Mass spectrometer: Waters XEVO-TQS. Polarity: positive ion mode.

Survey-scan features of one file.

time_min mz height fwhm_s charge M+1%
9.72 570.579 1.5e7 41 - -
9.72 570.515 1.5e7 41 - -
9.72 570.259 1.4e7 57 - -
9.72 570.643 1.4e7 32 - -
9.72 570.771 1.0e7 22 - -
9.72 570.835 1.0e7 25 - -
9.72 569.939 9.8e6 35 - -
9.72 542.414 8.8e6 25 - -
9.72 571.411 8.8e6 19 - -
9.72 571.347 8.4e6 16 - -
9.72 571.603 7.5e6 13 - -
9.72 571.155 7.3e6 19 - -
9.72 571.475 7.1e6 19 - -
9.77 570.387 1.6e7 38 - -
9.77 570.131 1.6e7 38 - -
9.77 570.707 1.3e7 35 - -
9.77 571.219 7.3e6 16 - -
9.77 584.213 6.4e6 19 - -
9.83 490.565 6.6e6 25 - -
9.93 474.114 8.4e6 19 - -
9.93 609.753 8.3e6 104 - -
9.99 562.129 8.1e6 47 - -
9.99 562.386 8.0e6 16 - -
10.04 754.474 1.0e7 710 - -
10.04 752.490 7.1e6 16 - -
10.04 584.533 6.7e6 22 - -
10.09 609.817 9.9e6 104 - -
10.09 752.298 9.6e6 304 - -
10.09 518.410 8.6e6 54 - -
10.14 794.286 1.0e7 32 - -
10.14 496.198 8.8e6 120 - -
10.14 754.538 8.7e6 54 - -
10.14 794.670 8.7e6 25 - -
10.14 753.706 8.6e6 54 - -
10.14 794.030 8.5e6 22 - -
10.20 628.379 7.0e6 16 - -
10.25 820.593 1.0e7 25 - -
10.25 794.478 9.1e6 28 - -
10.25 794.543 9.0e6 32 - -
10.25 609.689 8.6e6 108 - -
10.25 794.607 8.3e6 22 - -
10.25 754.602 8.0e6 28 - -
10.25 518.154 7.9e6 41 - -
10.25 609.625 7.9e6 51 - -
10.25 584.597 7.2e6 41 - -
10.25 460.223 6.7e6 35 - -
10.30 820.465 1.1e7 28 - -
10.30 820.401 1.1e7 25 - -
10.30 808.368 9.8e6 38 - -
10.30 794.414 9.6e6 32 - -
10.30 794.222 9.4e6 35 - -
10.30 807.984 9.4e6 16 - -
10.30 808.496 9.4e6 35 - -
10.30 820.145 8.8e6 28 - -
10.30 711.270 8.7e6 66 - -
10.30 820.337 8.6e6 32 - -
10.30 808.176 8.6e6 32 - -
10.30 445.693 7.9e6 76 - -
10.30 820.657 7.9e6 16 - -
10.30 808.624 7.9e6 25 - -
10.30 794.799 7.2e6 13 - -
10.30 819.953 7.1e6 16 - -
10.30 793.966 6.8e6 28 - -
10.30 387.824 6.3e6 16 - -
10.35 808.560 1.1e7 28 - -
10.35 794.351 9.9e6 32 - -
10.35 820.081 9.7e6 25 - -
10.35 610.009 9.7e6 146 - -
10.35 794.094 9.2e6 25 - -
10.35 808.240 9.0e6 32 - -
10.35 808.304 8.8e6 28 - -
10.35 820.273 8.7e6 38 - -
10.35 820.209 8.5e6 19 - -
10.35 820.529 8.0e6 25 - -
10.35 808.112 7.0e6 22 - -
10.35 535.501 6.4e6 35 - -
10.41 610.137 1.0e7 89 - -
10.41 808.432 9.2e6 41 - -
10.41 808.688 7.6e6 25 - -
10.46 609.945 9.3e6 114 - -
10.46 797.935 7.9e6 171 - -
10.46 610.201 7.3e6 85 - -
10.46 562.001 6.6e6 16 - -
10.51 496.390 9.8e6 92 - -
10.51 709.477 9.6e6 82 - -
10.51 540.046 9.3e6 44 - -
10.51 752.362 9.0e6 146 - -
10.51 808.048 8.3e6 25 - -
10.57 797.807 9.2e6 130 - -
10.57 822.513 8.9e6 28 - -
10.57 822.449 8.8e6 51 - -
10.57 490.565 7.4e6 111 - -
10.57 821.937 7.3e6 19 - -
10.62 822.385 1.1e7 32 - -
10.62 822.321 9.8e6 51 - -
10.62 822.641 9.6e6 35 - -
10.62 822.129 9.2e6 44 - -
10.62 822.065 8.4e6 32 - -
10.62 528.140 8.3e6 25 - -
10.62 474.306 7.9e6 89 - -
10.62 822.705 6.9e6 28 - -
10.67 325.921 7.4e6 44 - -
10.67 798.639 7.1e6 32 - -
10.72 822.257 9.8e6 38 - -
10.72 609.881 8.7e6 114 - -
10.72 496.134 6.3e6 22 - -
10.78 474.178 9.0e6 73 - -
10.78 822.193 8.7e6 35 - -
10.78 797.871 8.6e6 120 - -
10.78 797.743 8.5e6 85 - -
10.78 496.454 7.3e6 57 - -
10.78 496.070 7.2e6 32 - -
10.83 474.498 9.2e6 70 - -
10.83 473.922 7.2e6 22 - -
10.88 239.754 8.0e6 32 - -
10.88 388.592 7.6e6 92 - -
10.93 666.656 7.7e6 51 - -
10.93 430.265 7.5e6 92 - -
10.99 610.073 8.1e6 101 - -
11.04 516.682 7.8e6 54 - -
11.04 408.181 7.5e6 38 - -
11.04 562.578 7.2e6 28 - -
11.04 583.957 7.1e6 19 - -
11.04 528.012 7.1e6 41 - -
11.09 577.620 7.1e6 47 - -
11.15 496.262 9.0e6 114 - -
11.15 578.644 8.4e6 73 - -
11.15 798.575 8.1e6 95 - -
11.20 460.543 7.5e6 19 - -
11.20 488.389 7.5e6 19 - -
11.20 430.393 6.9e6 66 - -
11.25 402.611 9.2e6 209 - -
11.25 798.703 6.1e6 35 - -
11.25 752.426 6.1e6 25 - -
11.30 517.770 8.3e6 25 - -
11.30 684.195 6.2e6 35 - -
11.36 798.511 9.0e6 101 - -
11.36 487.877 8.6e6 184 - -
11.36 606.552 8.5e6 41 - -
11.36 473.858 7.2e6 25 - -
11.36 488.517 7.0e6 41 - -
11.41 753.834 9.3e6 63 - -
11.41 528.396 8.1e6 63 - -
11.41 606.168 7.6e6 51 - -
11.41 528.588 6.8e6 41 - -
11.46 606.040 6.8e6 32 - -
11.51 474.050 9.2e6 130 - -
11.51 622.682 7.8e6 32 - -
11.51 709.477 7.1e6 19 - -
11.51 628.507 6.7e6 25 - -
11.51 474.562 6.4e6 35 - -
11.57 562.065 7.0e6 66 - -
11.57 570.579 6.9e6 120 - -
11.57 387.824 6.4e6 25 - -
11.62 570.131 7.3e6 66 - -
11.62 528.076 6.9e6 25 - -
11.62 496.134 6.0e6 19 - -
11.73 528.652 6.9e6 35 - -
11.78 540.814 7.5e6 60 - -
11.78 460.608 6.6e6 19 - -
11.78 540.878 6.1e6 22 - -
11.83 752.362 9.2e6 28 - -
11.83 628.699 6.8e6 22 - -
11.83 401.715 6.7e6 63 - -
11.83 488.197 6.6e6 32 - -
11.83 240.586 6.1e6 28 - -
11.94 362.730 8.6e6 256 - -
11.94 628.251 8.0e6 95 - -
11.94 606.488 7.7e6 168 - -
11.94 460.543 7.7e6 47 - -
11.94 430.329 7.0e6 57 - -
11.94 334.820 6.1e6 25 - -
11.99 540.046 7.5e6 32 - -
11.99 540.942 7.2e6 32 - -
11.99 518.538 7.2e6 85 - -
12.04 445.693 7.1e6 32 - -
12.04 517.962 7.0e6 32 - -
12.04 488.133 6.2e6 22 - -
12.04 408.117 6.0e6 41 - -
12.09 628.379 7.8e6 76 - -
12.09 584.853 6.9e6 28 - -
12.15 496.454 7.9e6 47 - -
12.15 518.602 6.8e6 35 - -
12.20 387.824 8.7e6 127 - -
12.20 570.195 7.7e6 108 - -
12.20 516.682 7.4e6 38 - -
12.20 473.794 7.2e6 32 - -
12.25 460.223 8.7e6 177 - -
12.25 798.447 8.5e6 158 - -
12.25 539.982 7.9e6 51 - -
12.25 305.692 7.6e6 54 - -
12.25 539.854 7.3e6 108 - -
12.36 628.187 8.5e6 136 - -
12.36 540.110 7.1e6 19 - -
12.41 180.599 9.4e6 82 - -
12.41 628.507 7.9e6 57 - -
12.41 752.362 7.8e6 66 - -
12.46 518.090 9.7e6 142 - -
12.46 562.513 8.2e6 104 - -
12.46 584.789 8.0e6 38 - -
